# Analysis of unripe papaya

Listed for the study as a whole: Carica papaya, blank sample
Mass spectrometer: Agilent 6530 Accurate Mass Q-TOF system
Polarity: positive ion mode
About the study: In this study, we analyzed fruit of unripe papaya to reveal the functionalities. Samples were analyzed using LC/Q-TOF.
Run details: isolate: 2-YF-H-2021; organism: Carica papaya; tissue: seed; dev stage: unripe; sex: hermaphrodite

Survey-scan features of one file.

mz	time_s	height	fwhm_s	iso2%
239.181	1087	1.6e3	9	-
158.966	1090	2.2e3	6	-
140.954	1091	1.3e3	5	-
232.115	1091	2.1e3	3	-
247.183	1091	1.6e3	8	-
223.987	1092	1.9e3	13	-
350.046	1092	1.9e3	5	-
334.069	1093	2.7e3	5	-
158.963	1093	2.7e3	3	-
112.006	1093	1.7e3	20	-
245.672	1093	2.7e3	2	-
292.188	1094	1.4e3	2	-
237.173	1094	1.2e3	4	-
237.170	1094	1.2e3	3	-
251.691	1096	1.7e3	4	-
198.941	1096	1.4e3	2	-
239.181	1097	1.3e3	1	-
501.364	1097	1.9e3	4	-
223.987	1098	1.7e3	9	-
265.186	1098	2.1e3	2	-
271.057	1098	1.7e3	3	-
152.035	1098	1.2e3	2	-
270.205	1098	2.9e3	6	-
150.042	1098	1.2e3	5	-
292.190	1099	1.4e3	4	-
265.183	1099	2.8e3	4	-
128.023	1100	1.2e3	9	-
265.185	1100	2.6e3	3	-
182.969	1102	1.3e3	5	-
158.964	1103	2.7e3	20	-
262.191	1105	1.2e3	4	-
501.366	1106	1.7e3	4	-
262.189	1106	1.5e3	3	-
158.000	1107	1.3e3	5	-
223.987	1107	2.1e3	14	-
619.171	1108	2.1e3	6	22
97.968	1108	1.8e3	25	-
245.184	1109	1.6e3	7	-
168.049	1110	2.9e3	94	-
158.966	1110	2.3e3	1	-
182.970	1112	1.2e3	10	-
198.940	1113	1.2e3	18	-
238.679	1114	2.7e3	4	-
182.972	1117	1.2e3	2	-
290.691	1117	1.2e3	4	-
238.682	1119	2.6e3	5	-
227.080	1119	1.6e3	5	-
476.353	1120	2.0e3	15	-
158.002	1120	1.4e3	11	-
158.965	1121	2.0e3	6	-
598.246	1122	1.9e3	4	-
479.090	1122	1.5e3	3	-
109.100	1122	1.4e3	4	-
254.695	1122	1.3e3	4	-
239.186	1124	1.7e3	3	-
182.964	1125	1.4e3	3	-
254.192	1125	3.3e3	8	-
238.680	1126	2.6e3	7	-
140.953	1126	1.4e3	6	-
234.077	1130	1.4e3	3	-
112.006	1130	1.9e3	65	-
84.960	1131	3.5e3	590	-
158.043	1131	1.4e3	6	-
183.193	1131	1.5e3	7	-
238.680	1132	2.0e3	20	-
111.011	1133	1.5e3	2	-
182.971	1134	1.3e3	2	-
163.134	1134	2.2e3	3	-
476.351	1135	1.4e3	17	-
143.003	1135	1.8e3	2	-
152.037	1136	1.4e3	23	-
207.157	1136	1.2e3	7	-
149.951	1136	1.8e3	23	-
153.033	1137	1.3e3	16	-
400.095	1139	1.4e3	3	-
400.099	1139	1.5e3	5	-
503.381	1140	2.1e3	5	-
158.964	1140	2.3e3	21	-
252.697	1141	1.8e3	3	-
223.987	1143	1.8e3	25	-
122.961	1143	1.2e3	7	-
152.035	1145	1.2e3	5	-
182.972	1147	1.2e3	5	-
103.955	1148	1.2e3	9	-
252.697	1148	2.1e3	4	-
158.964	1148	2.0e3	17	-
503.381	1149	2.6e3	5	-
128.024	1149	1.3e3	55	-
383.261	1149	1.8e3	5	-
198.939	1149	1.4e3	6	-
182.963	1149	1.2e3	1	-
223.987	1151	1.8e3	6	-
238.680	1151	1.5e3	5	-
158.967	1151	1.6e3	2	-
383.264	1151	1.2e3	3	-
217.105	1152	1.7e3	6	-
182.969	1154	1.3e3	4	-
476.354	1157	1.2e3	5	-
383.261	1157	1.6e3	7	-
149.953	1161	1.6e3	3	-
158.967	1161	1.6e3	1	-
266.101	1162	3.1e3	4	-
475.357	1162	2.5e3	2	-
122.965	1162	1.2e3	3	-
149.951	1163	1.7e3	17	-
217.105	1164	1.2e3	3	-
182.968	1164	1.2e3	6	-
238.179	1165	3.5e3	6	-
475.350	1167	2.6e3	16	-
108.072	1169	1.3e3	5	-
185.112	1169	2.8e3	8	-
238.178	1170	3.0e3	15	-
158.967	1171	1.9e3	6	-
152.037	1172	1.3e3	6	-
223.987	1172	2.0e3	27	-
122.963	1173	1.8e3	19	-
158.000	1176	1.2e3	3	-
511.313	1177	1.7e3	3	-
128.023	1177	1.2e3	16	-
108.073	1178	1.6e3	18	-
182.966	1180	1.2e3	4	-
185.114	1180	3.0e3	14	-
475.350	1180	2.0e3	3	-
165.137	1180	1.4e3	11	-
184.024	1181	1.7e3	6	-
368.057	1182	1.4e3	6	-
198.938	1182	1.3e3	35	-
475.354	1183	2.3e3	1	-
475.348	1185	2.1e3	14	-
158.964	1186	2.0e3	60	-
158.001	1186	1.2e3	6	-
149.951	1187	1.6e3	65	-
238.178	1190	2.6e3	13	-
152.036	1191	1.3e3	11	-
223.987	1192	1.9e3	21	-
112.006	1194	2.2e3	27	-
111.009	1194	2.1e3	13	-
182.967	1196	1.4e3	5	-
223.990	1200	1.8e3	2	-
168.050	1200	2.4e3	7	-
128.023	1200	1.2e3	26	-
238.178	1201	1.8e3	4	-
143.000	1202	2.0e3	17	-
475.350	1204	1.8e3	8	-
238.178	1205	2.3e3	11	-
122.965	1205	1.3e3	3	-
309.224	1206	2.2e3	12	-
223.986	1206	1.8e3	2	-
223.987	1209	2.1e3	41	-
182.965	1209	1.7e3	6	-
164.135	1210	1.5e3	15	-
152.035	1210	1.2e3	6	-
475.348	1211	1.7e3	32	-
224.184	1211	2.3e3	8	-
255.938	1212	1.2e3	1	-
158.967	1214	1.6e3	3	-
198.937	1216	1.2e3	5	-
129.052	1217	2.2e3	14	-
493.359	1218	2.2e3	12	-
129.050	1219	2.2e3	1	-
129.052	1221	2.0e3	11	-
255.937	1223	1.2e3	7	-
152.035	1224	1.2e3	10	-
128.024	1226	1.3e3	18	-
475.354	1226	1.3e3	4	-
103.955	1227	1.2e3	20	-
184.113	1227	1.2e3	6	-
158.966	1228	1.7e3	14	-
155.046	1229	1.3e3	4	-
182.968	1229	1.3e3	9	-
128.022	1237	1.3e3	7	-
238.181	1238	1.4e3	2	-
182.971	1238	1.3e3	2	-
152.038	1238	1.4e3	3	-
238.177	1239	1.8e3	2	-
198.939	1239	1.3e3	9	-
182.966	1239	1.2e3	2	-
176.069	1240	2.4e3	4	-
158.962	1242	1.7e3	2	-
129.020	1242	1.4e3	4	-
475.350	1242	1.4e3	4	-
158.967	1243	1.7e3	6	-
200.126	1243	1.2e3	3	-
183.099	1243	2.0e3	7	-
184.112	1243	1.3e3	8	-
238.179	1244	1.5e3	4	-
182.969	1244	1.2e3	4	-
158.966	1245	1.8e3	20	-
168.049	1246	2.8e3	47	-
149.951	1246	1.5e3	5	-
211.168	1248	1.4e3	5	-
475.348	1248	1.3e3	3	-
182.967	1249	1.3e3	1	-
238.178	1250	2.1e3	5	-
198.939	1250	1.3e3	3	-
238.180	1252	1.6e3	5	-
168.051	1253	2.4e3	1	-
223.989	1254	1.9e3	11	-
182.972	1254	1.2e3	2	-
255.938	1255	1.2e3	20	-
182.969	1257	1.4e3	11	-
152.043	1258	1.4e3	4	-
184.113	1259	1.3e3	8	-
111.009	1261	2.3e3	44	-
214.913	1262	1.4e3	2	-
223.987	1262	1.9e3	13	-
182.971	1263	1.3e3	2	-
122.963	1264	1.5e3	55	-
149.952	1264	1.8e3	18	-
223.990	1264	1.6e3	3	-
158.967	1265	1.4e3	3	-
238.178	1266	1.7e3	6	-
187.223	1267	1.2e3	8	-
149.951	1267	1.5e3	29	-
475.350	1269	1.2e3	18	-
198.938	1269	1.2e3	5	-
182.965	1269	1.6e3	1	-
143.000	1272	2.5e3	66	-
107.070	1275	1.6e3	31	-
112.008	1277	1.3e3	3	-
158.965	1279	1.7e3	12	-
111.008	1280	1.5e3	3	-
238.179	1282	1.5e3	6	-
153.031	1284	1.2e3	5	-
182.969	1286	1.6e3	2	-
198.939	1286	1.4e3	22	-
158.965	1287	1.7e3	16	-
163.075	1287	1.2e3	8	-
182.968	1291	1.7e3	4	-
107.070	1293	1.7e3	27	-
238.179	1295	1.5e3	5	-
255.937	1295	1.2e3	13	-
171.148	1298	1.7e3	16	-
163.073	1298	1.3e3	13	-
152.036	1298	1.3e3	26	-
238.180	1298	1.2e3	3	-
163.076	1299	1.3e3	3	-
97.968	1299	1.6e3	14	-
198.939	1299	1.5e3	5	-
223.987	1300	2.4e3	74	-
238.180	1301	1.3e3	2	-
158.967	1302	1.6e3	3	-
230.174	1302	1.3e3	5	-
223.991	1304	1.7e3	1	-
149.951	1305	1.3e3	25	-
238.175	1305	1.2e3	1	-
171.147	1305	1.6e3	11	-
128.022	1305	1.4e3	3	-
239.127	1306	1.3e3	5	-
158.967	1307	1.6e3	10	-
163.075	1313	1.3e3	6	-
112.006	1314	2.0e3	129	-
171.147	1315	1.3e3	6	-
182.967	1316	1.2e3	3	-
158.965	1318	1.4e3	8	-
163.073	1320	1.7e3	17	-
143.070	1322	2.7e3	4	-
182.966	1323	1.2e3	2	-
239.127	1324	1.3e3	5	-
111.042	1327	2.6e3	12	-
115.075	1327	1.6e3	10	-
198.936	1329	1.2e3	2	-
239.129	1329	1.3e3	8	-
152.036	1330	1.2e3	7	-
122.963	1333	1.2e3	17	-
238.180	1335	1.4e3	9	-
239.128	1335	1.3e3	2	-
158.964	1336	1.6e3	10	-
198.939	1337	1.3e3	19	-
149.952	1338	1.4e3	32	-
182.970	1339	1.3e3	10	-
163.074	1341	1.8e3	18	-
239.128	1341	1.8e3	18	-
123.045	1341	1.3e3	5	-
171.147	1342	1.2e3	23	-
238.177	1345	1.2e3	4	-
152.036	1346	1.2e3	12	-
122.962	1347	1.2e3	2	-
182.969	1348	1.2e3	7	-
182.965	1349	1.2e3	3	-
158.966	1349	1.5e3	14	-
246.241	1350	3.6e3	4	-
144.980	1353	1.2e3	6	-
182.971	1354	1.2e3	4	-
198.938	1355	1.3e3	8	-
122.964	1356	1.2e3	5	-
143.002	1356	1.5e3	1	-
239.130	1358	1.8e3	4	-
182.966	1358	1.4e3	5	-
111.009	1359	2.0e3	65	-
239.127	1359	1.6e3	4	-
223.987	1361	2.2e3	30	-
239.126	1364	1.9e3	12	-
198.938	1365	1.4e3	15	-
182.967	1366	1.3e3	10	-
152.035	1366	1.2e3	17	-
158.968	1367	1.5e3	4	-
112.006	1367	2.0e3	50	-
149.953	1369	1.3e3	4	-
149.951	1372	1.3e3	31	-
239.130	1373	1.9e3	2	-
182.972	1373	1.5e3	3	-
112.008	1373	1.5e3	4	-
143.000	1374	2.2e3	27	-
492.333	1374	1.8e3	2	-
239.128	1375	1.7e3	1	-
158.965	1375	1.3e3	8	-
163.074	1375	1.9e3	18	-
492.327	1375	1.8e3	5	-
143.002	1376	1.7e3	2	-
182.967	1376	1.3e3	2	-
158.967	1377	1.4e3	19	-
128.023	1377	1.2e3	41	-
163.075	1378	2.1e3	10	-
152.038	1378	1.2e3	4	-
239.132	1379	1.5e3	3	-
182.971	1380	1.2e3	3	-
239.126	1382	2.0e3	8	-
198.938	1382	1.3e3	5	-
244.191	1383	1.2e3	2	-
182.967	1383	1.4e3	4	-
171.148	1383	1.3e3	11	-
142.999	1386	2.1e3	6	-
152.036	1386	1.2e3	10	-
264.231	1388	1.7e3	4	-
59.050	1390	1.5e3	5	-
182.969	1391	1.3e3	8	-
198.938	1391	1.7e3	18	-
239.127	1392	2.4e3	8	-
191.162	1392	1.6e3	8	-
122.963	1392	1.2e3	21	-
142.999	1395	2.1e3	8	-
214.176	1396	1.2e3	8	-
128.023	1399	1.2e3	10	-
182.969	1401	1.3e3	7	-
163.074	1402	2.7e3	22	-
214.177	1402	1.3e3	1	-
261.106	1403	1.3e3	2	-
214.179	1403	1.2e3	1	-
239.127	1404	2.9e3	9	-
158.964	1404	1.4e3	3	-
198.936	1404	1.3e3	2	-
115.074	1405	1.5e3	4	-
115.077	1406	1.2e3	2	-
489.327	1406	1.5e3	4	-
261.110	1407	1.2e3	5	-
152.038	1410	1.3e3	4	-
192.166	1411	1.7e3	6	-
173.152	1411	1.4e3	7	-
198.939	1411	1.3e3	20	-
149.951	1412	1.3e3	28	-
240.129	1416	1.3e3	2	-
182.971	1416	1.2e3	2	-
277.084	1417	1.2e3	4	-
158.968	1417	1.2e3	3	-
107.070	1419	1.2e3	17	-
182.967	1420	1.3e3	2	-
97.969	1420	1.5e3	2	-
111.009	1421	2.1e3	63	-
221.072	1422	2.4e3	7	-
182.972	1423	1.3e3	3	-
299.180	1424	2.0e3	6	-
117.089	1425	1.2e3	5	-
163.036	1427	3.0e3	8	-
191.162	1427	1.4e3	4	-
223.987	1428	1.9e3	52	-
198.937	1430	1.3e3	9	-
152.038	1431	1.2e3	2	-
152.035	1431	1.3e3	38	-
198.936	1433	1.2e3	4	-
256.153	1437	1.5e3	8	-
308.204	1438	3.2e3	5	-
291.178	1438	2.0e3	6	-
191.162	1439	2.1e3	7	-
182.964	1441	1.2e3	2	-
171.147	1443	1.2e3	9	-
198.938	1443	1.2e3	7	-
182.969	1443	1.3e3	7	-
153.032	1444	1.2e3	8	-
239.249	1444	2.3e3	6	-
256.155	1444	1.3e3	4	-
241.135	1444	1.2e3	3	-
239.245	1445	2.2e3	1	-
143.000	1445	2.2e3	96	-
158.967	1446	1.5e3	17	-
182.966	1447	1.5e3	3	-
128.022	1449	1.2e3	35	-
198.938	1450	1.2e3	8	-
168.049	1450	2.7e3	73	-
262.113	1452	1.9e3	1	-
343.291	1453	2.2e3	4	-
153.033	1453	1.2e3	7	-
307.099	1455	2.1e3	3	-
263.117	1455	1.2e3	2	-
261.235	1456	2.5e3	3	-
182.968	1456	1.4e3	8	-
278.084	1457	1.9e3	9	-
60.053	1457	1.2e3	6	-
278.088	1457	1.7e3	4	-
105.033	1457	1.6e3	8	-
